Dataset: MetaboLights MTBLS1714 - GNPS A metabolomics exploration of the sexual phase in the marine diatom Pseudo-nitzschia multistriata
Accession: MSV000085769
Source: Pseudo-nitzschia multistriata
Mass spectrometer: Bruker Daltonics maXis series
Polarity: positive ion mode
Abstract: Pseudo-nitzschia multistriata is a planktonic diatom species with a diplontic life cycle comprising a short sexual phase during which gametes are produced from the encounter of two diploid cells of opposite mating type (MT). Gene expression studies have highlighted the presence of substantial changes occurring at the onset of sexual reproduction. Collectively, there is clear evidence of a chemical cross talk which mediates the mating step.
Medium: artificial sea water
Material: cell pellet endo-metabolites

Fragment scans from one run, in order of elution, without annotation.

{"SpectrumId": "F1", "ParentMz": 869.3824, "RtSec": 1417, "ms2": {"869.382": 100}}

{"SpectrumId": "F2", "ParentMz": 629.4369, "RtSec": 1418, "ms2": {"561.448": 100, "562.451": 29, "90.977": 15, "627.532": 12, "541.530": 6, "563.457": 5}}

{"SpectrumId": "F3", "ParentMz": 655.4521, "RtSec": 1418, "ms2": {"587.464": 100, "588.468": 37, "90.977": 10, "589.469": 6, "653.547": 4}}

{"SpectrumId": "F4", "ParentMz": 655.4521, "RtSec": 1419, "ms2": {"587.465": 100, "588.468": 32, "90.977": 14, "589.470": 8}}

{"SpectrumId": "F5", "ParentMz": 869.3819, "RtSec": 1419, "ms2": {"869.381": 100}}

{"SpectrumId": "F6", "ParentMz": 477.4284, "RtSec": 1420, "ms2": {"477.427": 100, "475.412": 3}}

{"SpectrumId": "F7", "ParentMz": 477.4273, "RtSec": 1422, "ms2": {"477.428": 100}}

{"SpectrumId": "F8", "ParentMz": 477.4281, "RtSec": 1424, "ms2": {"477.428": 100, "475.409": 2}}

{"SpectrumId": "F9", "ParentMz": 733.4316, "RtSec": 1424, "ms2": {"733.432": 100, "445.201": 21, "460.223": 17, "461.231": 16, "433.237": 12, "431.186": 10, "446.207": 10, "432.193": 9, "447.215": 9, "459.217": 7, "431.224": 7, "417.207": 7, "505.221": 6, "419.221": 6, "434.242": 5, "473.234": 5, "418.214": 5, "433.197": 5}}

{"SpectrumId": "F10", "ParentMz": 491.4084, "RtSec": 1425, "ms2": {"491.408": 100, "489.430": 2}}

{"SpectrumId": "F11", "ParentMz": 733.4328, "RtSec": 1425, "ms2": {"733.433": 100, "445.202": 18, "461.233": 15, "433.238": 13, "446.208": 13, "460.226": 12, "431.186": 12, "447.217": 10, "432.193": 8, "459.220": 8, "434.243": 6, "417.207": 6, "419.223": 5, "462.238": 4, "418.214": 4, "505.225": 4, "519.236": 4, "431.220": 3}}

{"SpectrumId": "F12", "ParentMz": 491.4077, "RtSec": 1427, "ms2": {"491.407": 100, "491.442": 4}}

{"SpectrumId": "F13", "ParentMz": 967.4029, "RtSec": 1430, "ms2": {"967.402": 100, "897.693": 8, "898.701": 6, "226.953": 4}}

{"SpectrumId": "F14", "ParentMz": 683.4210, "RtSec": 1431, "ms2": {"683.420": 100, "613.482": 10, "614.484": 3}}

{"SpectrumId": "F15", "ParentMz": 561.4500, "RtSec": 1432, "ms2": {"561.450": 100, "559.503": 5, "237.113": 3}}

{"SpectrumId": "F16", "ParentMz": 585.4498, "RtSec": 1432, "ms2": {"585.450": 100, "583.507": 3}}

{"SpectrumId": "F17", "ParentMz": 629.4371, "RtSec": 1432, "ms2": {"561.449": 100, "562.453": 42, "90.977": 15, "563.457": 7, "627.533": 5}}

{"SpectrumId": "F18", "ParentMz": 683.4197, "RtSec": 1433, "ms2": {"683.420": 100, "613.483": 1, "614.480": 1}}

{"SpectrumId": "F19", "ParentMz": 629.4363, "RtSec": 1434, "ms2": {"561.448": 100, "562.451": 37, "90.977": 13, "563.453": 6, "627.531": 4}}

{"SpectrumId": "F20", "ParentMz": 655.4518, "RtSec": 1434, "ms2": {"587.464": 100, "588.468": 42, "90.977": 11, "589.470": 7}}

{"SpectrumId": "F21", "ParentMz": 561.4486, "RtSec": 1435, "ms2": {"561.448": 100, "559.501": 3}}

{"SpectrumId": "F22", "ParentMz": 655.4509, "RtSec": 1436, "ms2": {"587.464": 100, "588.467": 35, "90.977": 12, "589.470": 6, "653.544": 3}}

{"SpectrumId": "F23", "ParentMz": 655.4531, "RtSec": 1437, "ms2": {"587.465": 100, "588.468": 42, "90.977": 10, "589.471": 9, "653.545": 4}}

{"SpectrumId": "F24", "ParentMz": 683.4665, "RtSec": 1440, "ms2": {"636.451": 100, "595.376": 54, "637.455": 50, "596.380": 20, "621.428": 16, "638.459": 12, "613.482": 10, "622.432": 6, "614.484": 4, "432.299": 4, "597.382": 3}}

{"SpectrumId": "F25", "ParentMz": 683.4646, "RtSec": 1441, "ms2": {"636.451": 100, "595.375": 47, "637.455": 36, "596.379": 23, "621.429": 16, "638.457": 10, "597.383": 6, "622.430": 6, "432.300": 5, "613.479": 4}}

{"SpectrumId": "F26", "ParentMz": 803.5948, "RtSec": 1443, "ms2": {"803.593": 100, "526.252": 29, "397.100": 10, "527.254": 6}}

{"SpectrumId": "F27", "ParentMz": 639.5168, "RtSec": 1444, "ms2": {"639.517": 100, "637.554": 4}}

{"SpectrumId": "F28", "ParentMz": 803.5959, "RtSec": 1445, "ms2": {"803.595": 100, "526.253": 17}}

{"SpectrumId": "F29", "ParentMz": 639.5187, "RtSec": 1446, "ms2": {"639.518": 100, "637.551": 4, "637.505": 4}}

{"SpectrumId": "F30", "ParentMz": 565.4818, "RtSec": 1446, "ms2": {"281.210": 100, "565.481": 67, "226.952": 21, "282.212": 14, "119.086": 8, "90.977": 5, "105.070": 4}}

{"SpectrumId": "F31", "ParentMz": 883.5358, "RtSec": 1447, "ms2": {"883.538": 100, "593.276": 48, "460.225": 43, "461.233": 39, "533.256": 34, "459.219": 23, "433.240": 21, "226.952": 18, "594.280": 16, "445.204": 15, "431.185": 13, "447.219": 13, "534.258": 13, "505.226": 12, "446.210": 12, "609.270": 11, "881.626": 11, "462.236": 9}}

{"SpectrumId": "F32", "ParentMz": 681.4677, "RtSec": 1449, "ms2": {"613.479": 100, "614.482": 45, "636.450": 19, "595.375": 12, "615.484": 8, "90.977": 8, "637.452": 7, "596.378": 4}}

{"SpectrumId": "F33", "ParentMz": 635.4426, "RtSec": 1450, "ms2": {"635.442": 100, "605.394": 12, "579.379": 9, "606.399": 6, "430.284": 5, "580.383": 5, "243.136": 4, "359.218": 3, "228.113": 2, "633.454": 2, "431.289": 2, "226.952": 2}}

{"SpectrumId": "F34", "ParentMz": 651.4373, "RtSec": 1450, "ms2": {"651.437": 100, "649.450": 3}}

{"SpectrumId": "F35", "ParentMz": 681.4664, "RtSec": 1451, "ms2": {"613.479": 100, "614.483": 42, "636.450": 35, "595.375": 12, "615.483": 10, "637.455": 9, "90.976": 8, "596.379": 4, "621.422": 4}}

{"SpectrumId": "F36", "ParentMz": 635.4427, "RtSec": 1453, "ms2": {"635.442": 100, "579.380": 13, "605.396": 13, "430.284": 8, "606.399": 6, "580.383": 5, "243.136": 5, "228.149": 2, "431.287": 2, "228.112": 2, "607.402": 1, "620.419": 1, "581.386": 1, "563.348": 1, "577.364": 1, "377.284": 1, "578.369": 1, "244.139": 1}}

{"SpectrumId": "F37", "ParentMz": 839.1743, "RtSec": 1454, "ms2": {"839.174": 100, "281.051": 2, "355.070": 2, "226.158": 2, "73.046": 1, "769.630": 1, "770.631": 1, "357.067": 1, "226.952": 1, "356.072": 1, "90.977": 1, "209.029": 1, "225.043": 1}}

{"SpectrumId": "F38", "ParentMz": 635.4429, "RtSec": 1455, "ms2": {"635.443": 100, "579.380": 18, "605.395": 14, "430.284": 11, "580.384": 8, "606.399": 6, "243.136": 6, "431.287": 3, "228.149": 3, "228.112": 2, "581.385": 1, "607.401": 1, "577.363": 1, "620.419": 1, "244.140": 1, "377.282": 1, "563.347": 1, "575.347": 1}}

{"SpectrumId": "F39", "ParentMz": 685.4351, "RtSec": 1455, "ms2": {"685.435": 100, "74.096": 1}}

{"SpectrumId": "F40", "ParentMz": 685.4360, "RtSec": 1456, "ms2": {"685.436": 100, "685.800": 1}}

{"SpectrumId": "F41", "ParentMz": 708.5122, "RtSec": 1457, "ms2": {"327.079": 100, "663.455": 79, "607.391": 78, "551.329": 35, "664.459": 34, "608.395": 27, "328.083": 21, "251.047": 20, "383.141": 18, "495.267": 15, "552.331": 10, "609.399": 8, "665.461": 8, "439.205": 7, "384.145": 7, "496.271": 5, "147.118": 4}}

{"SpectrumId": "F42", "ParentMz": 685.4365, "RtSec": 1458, "ms2": {"685.436": 100, "685.797": 1}}

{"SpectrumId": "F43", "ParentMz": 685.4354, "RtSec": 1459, "ms2": {"685.437": 100, "685.794": 1}}

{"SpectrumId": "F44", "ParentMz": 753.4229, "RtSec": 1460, "ms2": {"685.436": 100, "686.439": 43, "751.533": 35, "94.066": 14, "687.440": 12, "88.112": 4}}

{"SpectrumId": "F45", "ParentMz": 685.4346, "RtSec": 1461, "ms2": {"685.436": 100, "685.796": 1}}

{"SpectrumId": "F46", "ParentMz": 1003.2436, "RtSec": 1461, "ms2": {"1003.246": 100, "341.267": 2, "73.047": 2, "355.070": 1, "281.052": 1, "356.070": 1, "357.069": 1, "207.033": 1, "266.999": 1, "431.087": 1, "268.998": 1, "429.090": 1, "358.068": 1}}

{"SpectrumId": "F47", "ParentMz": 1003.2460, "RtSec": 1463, "ms2": {"1003.244": 100, "73.047": 2, "355.070": 2, "357.068": 1, "356.071": 1, "341.266": 1, "281.052": 1, "207.032": 1, "267.000": 1, "372.103": 1, "373.101": 1, "371.101": 1, "341.019": 1, "268.997": 1, "283.051": 1, "358.069": 1}}

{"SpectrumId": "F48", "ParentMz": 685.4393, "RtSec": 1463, "ms2": {"685.436": 100, "685.798": 1}}

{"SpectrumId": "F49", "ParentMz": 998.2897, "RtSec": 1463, "ms2": {"355.070": 100, "73.047": 77, "281.052": 56, "371.102": 56, "267.000": 42, "207.033": 37, "429.089": 36, "341.018": 35, "356.071": 29, "299.062": 26, "372.103": 20, "265.021": 19, "357.068": 17, "285.010": 16, "445.120": 15, "430.091": 15, "282.052": 15, "223.064": 15}}

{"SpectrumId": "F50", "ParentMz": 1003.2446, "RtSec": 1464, "ms2": {"1003.244": 100, "73.047": 2, "355.071": 2, "357.069": 2, "281.051": 1, "356.071": 1, "373.100": 1, "341.267": 1, "267.000": 1, "371.102": 1, "283.050": 1, "282.051": 1, "429.091": 1, "207.032": 1, "265.021": 1, "372.105": 1, "147.066": 1}}

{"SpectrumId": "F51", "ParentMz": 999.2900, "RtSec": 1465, "ms2": {"355.070": 100, "73.047": 99, "281.052": 64, "371.102": 58, "207.033": 48, "266.999": 46, "429.089": 41, "356.070": 34, "341.019": 29, "299.062": 26, "225.044": 24, "357.068": 21, "223.064": 20, "372.103": 19, "147.066": 18, "285.009": 18, "265.020": 16, "445.120": 14}}

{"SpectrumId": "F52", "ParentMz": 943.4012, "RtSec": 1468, "ms2": {"943.401": 100}}

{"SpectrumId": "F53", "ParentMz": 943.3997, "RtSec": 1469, "ms2": {"943.400": 100}}

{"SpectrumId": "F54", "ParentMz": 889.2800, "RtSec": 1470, "ms2": {"889.281": 100, "821.661": 15, "887.563": 14, "460.223": 8, "533.252": 7, "822.663": 7, "886.553": 6, "823.671": 5}}

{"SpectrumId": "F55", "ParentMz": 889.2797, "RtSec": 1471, "ms2": {"889.280": 100, "821.660": 18, "887.564": 17, "822.663": 10, "533.254": 8, "823.671": 6, "461.228": 6, "886.553": 6}}

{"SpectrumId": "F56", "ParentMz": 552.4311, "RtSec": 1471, "ms2": {"119.085": 100, "105.070": 93, "145.101": 79, "157.100": 57, "197.132": 56, "133.101": 54, "93.070": 52, "205.157": 48, "472.369": 45, "123.117": 44, "81.070": 44, "91.054": 44, "95.086": 43, "171.117": 41, "177.164": 41, "209.132": 40, "131.086": 40, "147.117": 40}}

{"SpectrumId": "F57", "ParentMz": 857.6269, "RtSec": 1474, "ms2": {"857.625": 100, "855.607": 10, "226.951": 5}}

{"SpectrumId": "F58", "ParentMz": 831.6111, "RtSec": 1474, "ms2": {"831.611": 100, "317.208": 5}}

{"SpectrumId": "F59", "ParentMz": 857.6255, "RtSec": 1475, "ms2": {"857.624": 100, "317.208": 7, "855.605": 7, "226.951": 4}}

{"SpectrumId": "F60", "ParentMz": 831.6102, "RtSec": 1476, "ms2": {"831.610": 100, "829.594": 5, "603.400": 5, "317.210": 5}}

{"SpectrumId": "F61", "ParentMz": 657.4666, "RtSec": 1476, "ms2": {"589.479": 100, "590.482": 36, "90.977": 13, "655.562": 11, "591.486": 6}}

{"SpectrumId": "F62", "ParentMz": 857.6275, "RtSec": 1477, "ms2": {"857.626": 100, "855.610": 7, "317.208": 6, "226.952": 5}}

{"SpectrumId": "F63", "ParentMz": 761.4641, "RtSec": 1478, "ms2": {"761.464": 100, "445.203": 14, "461.233": 14, "460.226": 13, "433.239": 13, "446.209": 11, "447.218": 10, "431.187": 10, "459.218": 8, "432.193": 6, "505.225": 6, "434.244": 5, "417.209": 5, "419.222": 5, "462.237": 5, "418.215": 4, "533.256": 4, "432.230": 4}}

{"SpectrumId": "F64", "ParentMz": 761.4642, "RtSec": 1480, "ms2": {"761.464": 100, "445.202": 16, "460.225": 16, "433.238": 15, "431.187": 15, "461.232": 15, "446.208": 14, "447.216": 11, "459.218": 9, "417.208": 7, "432.191": 7, "505.224": 7, "434.244": 6, "431.223": 5, "473.233": 5, "462.236": 5, "419.221": 5, "432.229": 4}}

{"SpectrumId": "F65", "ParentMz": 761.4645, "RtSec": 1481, "ms2": {"761.464": 100, "445.203": 18, "460.226": 17, "461.233": 15, "433.239": 14, "446.209": 13, "431.187": 10, "447.218": 9, "459.219": 9, "505.225": 7, "432.193": 6, "417.208": 5, "419.223": 5, "434.244": 5, "473.234": 4, "431.224": 4, "432.230": 4, "462.237": 4}}

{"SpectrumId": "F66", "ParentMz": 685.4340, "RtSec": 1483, "ms2": {"685.436": 100, "683.592": 2}}

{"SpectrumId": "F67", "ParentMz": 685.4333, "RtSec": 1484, "ms2": {"685.436": 100, "683.593": 2}}

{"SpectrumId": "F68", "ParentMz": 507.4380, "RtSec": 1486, "ms2": {"507.437": 100, "505.459": 6}}

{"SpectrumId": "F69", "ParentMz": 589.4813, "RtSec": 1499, "ms2": {"589.480": 100, "589.429": 13, "589.392": 4}}

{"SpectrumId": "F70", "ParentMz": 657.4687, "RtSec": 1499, "ms2": {"589.481": 100, "590.484": 40, "591.489": 10, "90.976": 9}}

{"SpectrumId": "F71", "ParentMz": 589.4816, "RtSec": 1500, "ms2": {"589.482": 100, "587.537": 3}}

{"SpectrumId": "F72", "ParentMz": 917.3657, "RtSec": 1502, "ms2": {"917.365": 100, "847.680": 9, "848.682": 6, "849.699": 5}}

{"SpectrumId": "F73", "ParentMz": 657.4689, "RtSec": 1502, "ms2": {"589.482": 100, "590.484": 33, "90.977": 11, "591.484": 6}}

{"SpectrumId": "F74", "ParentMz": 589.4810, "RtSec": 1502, "ms2": {"589.481": 100, "589.430": 15, "589.394": 5}}
